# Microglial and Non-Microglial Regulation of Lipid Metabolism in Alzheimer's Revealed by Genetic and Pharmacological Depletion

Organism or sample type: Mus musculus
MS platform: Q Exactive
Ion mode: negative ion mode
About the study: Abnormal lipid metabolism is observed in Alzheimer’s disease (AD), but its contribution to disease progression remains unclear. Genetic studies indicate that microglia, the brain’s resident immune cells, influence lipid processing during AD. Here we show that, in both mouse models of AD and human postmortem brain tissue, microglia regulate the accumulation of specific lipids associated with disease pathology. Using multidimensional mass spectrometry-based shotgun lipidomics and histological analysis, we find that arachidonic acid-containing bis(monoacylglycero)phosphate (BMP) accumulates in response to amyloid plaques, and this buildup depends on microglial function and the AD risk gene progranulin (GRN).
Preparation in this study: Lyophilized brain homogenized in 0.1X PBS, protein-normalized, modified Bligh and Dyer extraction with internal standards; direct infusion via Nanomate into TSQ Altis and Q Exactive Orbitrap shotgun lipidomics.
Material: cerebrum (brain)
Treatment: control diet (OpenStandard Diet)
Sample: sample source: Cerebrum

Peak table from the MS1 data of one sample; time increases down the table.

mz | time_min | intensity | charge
796.986 | 3.53 | 1.4e4 | -
876.427 | 3.53 | 1.4e4 | -
768.955 | 3.53 | 1.3e4 | -
622.383 | 3.53 | 1.3e4 | -
624.952 | 3.53 | 1.3e4 | -
776.507 | 3.53 | 1.3e4 | -
590.950 | 3.53 | 1.2e4 | -
974.829 | 3.53 | 1.2e4 | -
826.432 | 3.53 | 1.1e4 | -
578.306 | 3.53 | 1.1e4 | -
708.934 | 3.53 | 1.1e4 | -
724.945 | 3.53 | 1.1e4 | -
846.525 | 3.53 | 9.9e3 | -
589.460 | 3.53 | 9.9e3 | -
818.839 | 3.53 | 9.8e3 | -
767.936 | 3.53 | 9.7e3 | -
591.949 | 3.53 | 9.5e3 | -
586.349 | 3.53 | 9.5e3 | -
569.308 | 3.53 | 9.1e3 | -
662.339 | 3.53 | 9.0e3 | -
859.427 | 3.53 | 8.9e3 | -
796.484 | 3.53 | 8.5e3 | -
920.844 | 3.54 | 1.5e5 | 1
918.832 | 3.54 | 1.5e5 | -
889.624 | 3.54 | 1.4e5 | 1
603.321 | 3.54 | 1.2e5 | 1
820.851 | 3.54 | 1.2e5 | 1
701.510 | 3.54 | 1.2e5 | -
892.928 | 3.54 | 8.5e4 | -
992.921 | 3.54 | 8.2e4 | -
724.484 | 3.54 | 5.3e4 | 2
565.437 | 3.54 | 4.4e4 | 1
747.477 | 3.54 | 3.9e4 | 2
576.952 | 3.54 | 3.7e4 | -
748.519 | 3.54 | 3.5e4 | -
784.484 | 3.54 | 2.7e4 | 2
941.919 | 3.54 | 2.6e4 | -
743.439 | 3.54 | 2.6e4 | -
762.999 | 3.54 | 2.4e4 | -
759.977 | 3.54 | 2.4e4 | 2
560.453 | 3.54 | 2.2e4 | -
655.309 | 3.54 | 2.2e4 | -
713.492 | 3.54 | 2.1e4 | 2
564.534 | 3.54 | 1.9e4 | -
688.480 | 3.54 | 1.8e4 | -
790.936 | 3.54 | 1.7e4 | -
791.937 | 3.54 | 1.7e4 | -
564.278 | 3.54 | 1.7e4 | -
882.847 | 3.54 | 1.5e4 | -
586.323 | 3.54 | 1.5e4 | -
793.435 | 3.54 | 1.5e4 | -
608.951 | 3.54 | 1.5e4 | -
778.573 | 3.54 | 1.5e4 | -
634.946 | 3.54 | 1.4e4 | -
684.942 | 3.54 | 1.4e4 | -
750.935 | 3.54 | 1.4e4 | -
700.498 | 3.54 | 1.4e4 | -
806.529 | 3.54 | 1.4e4 | -
815.562 | 3.54 | 1.4e4 | -
850.927 | 3.54 | 1.4e4 | -
700.937 | 3.54 | 1.4e4 | -
710.468 | 3.54 | 1.4e4 | 2
808.568 | 3.54 | 1.4e4 | -
677.849 | 3.54 | 1.3e4 | 2
726.438 | 3.54 | 1.3e4 | -
785.551 | 3.54 | 1.3e4 | -
700.536 | 3.54 | 1.3e4 | -
776.435 | 3.54 | 1.3e4 | 2
774.526 | 3.54 | 1.3e4 | -
746.970 | 3.54 | 1.2e4 | -
716.521 | 3.54 | 1.2e4 | -
604.313 | 3.54 | 1.2e4 | -
959.421 | 3.54 | 1.2e4 | -
792.543 | 3.54 | 1.2e4 | -
626.444 | 3.54 | 1.2e4 | 1
892.617 | 3.54 | 1.1e4 | -
722.511 | 3.54 | 1.1e4 | -
796.510 | 3.54 | 1.1e4 | -
756.934 | 3.54 | 1.1e4 | -
834.947 | 3.54 | 1.1e4 | -
861.592 | 3.54 | 1.1e4 | -
795.515 | 3.54 | 1.1e4 | -
572.429 | 3.54 | 1.0e4 | -
794.546 | 3.54 | 1.0e4 | -
593.492 | 3.54 | 1.0e4 | -
852.572 | 3.54 | 1.0e4 | -
821.543 | 3.54 | 1.0e4 | -
976.926 | 3.54 | 9.7e3 | -
890.929 | 3.54 | 9.6e3 | -
710.431 | 3.54 | 9.2e3 | -
760.441 | 3.54 | 8.6e3 | -
815.419 | 3.54 | 8.6e3 | -
907.531 | 3.54 | 8.5e3 | -
565.518 | 3.54 | 8.1e3 | -
956.921 | 3.54 | 6.7e3 | -
684.539 | 3.55 | 1.3e4 | -
771.475 | 3.55 | 1.2e4 | -
933.921 | 3.55 | 6.8e3 | -
761.491 | 3.56 | 5.8e4 | 2
914.530 | 3.56 | 1.3e4 | -
615.123 | 3.61 | 8.0e2 | -
615.112 | 3.65 | 7.6e2 | -
615.083 | 3.65 | 7.6e2 | -
619.915 | 3.65 | 4.1e2 | -
615.063 | 3.66 | 9.6e2 | -
615.056 | 3.66 | 8.9e2 | -
615.072 | 3.66 | 8.6e2 | -
615.046 | 3.68 | 8.8e2 | -
615.027 | 3.71 | 8.1e2 | -
615.037 | 3.71 | 7.8e2 | -
615.093 | 3.72 | 7.3e2 | -
615.018 | 3.74 | 9.1e2 | -
614.998 | 3.76 | 8.9e2 | -
621.355 | 3.79 | 1.4e5 | -
587.347 | 3.79 | 8.7e4 | -
599.215 | 3.79 | 7.3e4 | -
731.312 | 3.79 | 7.0e4 | -
556.041 | 3.79 | 5.4e4 | -
589.213 | 3.79 | 3.7e4 | -
649.386 | 3.79 | 3.5e4 | -
554.071 | 3.79 | 3.3e4 | -
607.360 | 3.79 | 2.1e4 | -
690.944 | 3.80 | 1.4e5 | -
717.447 | 3.80 | 1.3e5 | -
553.210 | 3.80 | 1.3e5 | 1
590.950 | 3.80 | 1.3e5 | -
624.953 | 3.80 | 1.2e5 | -
580.962 | 3.80 | 1.2e5 | -
790.937 | 3.80 | 1.1e5 | -
591.306 | 3.80 | 1.1e5 | -
631.420 | 3.80 | 1.0e5 | 1
601.212 | 3.80 | 8.1e4 | -
856.928 | 3.80 | 8.0e4 | -
557.251 | 3.80 | 8.0e4 | -
614.463 | 3.80 | 7.4e4 | -
680.955 | 3.80 | 7.4e4 | -
743.331 | 3.80 | 7.2e4 | -
756.935 | 3.80 | 7.1e4 | -
637.312 | 3.80 | 6.6e4 | -
593.303 | 3.80 | 6.3e4 | -
613.230 | 3.80 | 6.3e4 | -
687.302 | 3.80 | 5.9e4 | -
745.327 | 3.80 | 5.6e4 | -
569.251 | 3.80 | 5.3e4 | -
589.345 | 3.80 | 5.3e4 | -
557.203 | 3.80 | 5.2e4 | -
777.309 | 3.80 | 5.1e4 | -
606.173 | 3.80 | 5.1e4 | -
956.922 | 3.80 | 5.0e4 | -
575.358 | 3.80 | 4.9e4 | -
640.947 | 3.80 | 4.5e4 | -
613.410 | 3.80 | 4.5e4 | -
615.228 | 3.80 | 4.2e4 | -
623.351 | 3.80 | 4.2e4 | -
672.880 | 3.80 | 4.2e4 | -
604.176 | 3.80 | 4.1e4 | -
700.538 | 3.80 | 4.0e4 | -
574.956 | 3.80 | 4.0e4 | -
559.471 | 3.80 | 3.6e4 | -
645.212 | 3.80 | 3.6e4 | -
773.342 | 3.80 | 3.4e4 | -
552.075 | 3.80 | 3.4e4 | -
630.956 | 3.80 | 3.4e4 | -
634.225 | 3.80 | 3.3e4 | -
606.888 | 3.80 | 3.3e4 | -
775.312 | 3.80 | 3.2e4 | -
651.387 | 3.80 | 3.1e4 | -
659.285 | 3.80 | 3.0e4 | -
818.840 | 3.80 | 3.0e4 | -
578.913 | 3.80 | 2.6e4 | -
601.951 | 3.80 | 2.4e4 | -
611.095 | 3.80 | 2.4e4 | -
688.948 | 3.80 | 2.2e4 | -
566.969 | 3.80 | 2.1e4 | -
629.403 | 3.80 | 2.0e4 | -
566.953 | 3.81 | 6.0e4 | -
890.930 | 3.81 | 5.9e4 | -
927.935 | 3.81 | 4.2e4 | -
578.068 | 3.81 | 4.0e4 | -
646.361 | 3.81 | 3.6e4 | -
644.474 | 3.81 | 3.0e4 | -
706.939 | 3.81 | 2.0e4 | -
628.910 | 3.82 | 2.9e4 | -
733.934 | 3.82 | 2.2e4 | -
751.436 | 3.82 | 2.0e4 | -
576.456 | 3.82 | 1.5e4 | -
560.453 | 3.83 | 1.3e5 | -
558.954 | 3.83 | 1.2e5 | -
758.931 | 3.83 | 1.1e5 | -
752.847 | 3.83 | 6.5e4 | -
710.445 | 3.83 | 6.0e4 | -
750.935 | 3.83 | 5.1e4 | -
760.441 | 3.83 | 4.2e4 | -
922.920 | 3.83 | 3.3e4 | -
618.330 | 3.83 | 3.1e4 | -
595.914 | 3.83 | 3.0e4 | -
577.261 | 3.83 | 2.7e4 | -
942.421 | 3.83 | 2.5e4 | -
743.941 | 3.83 | 2.5e4 | -
840.933 | 3.83 | 2.3e4 | -
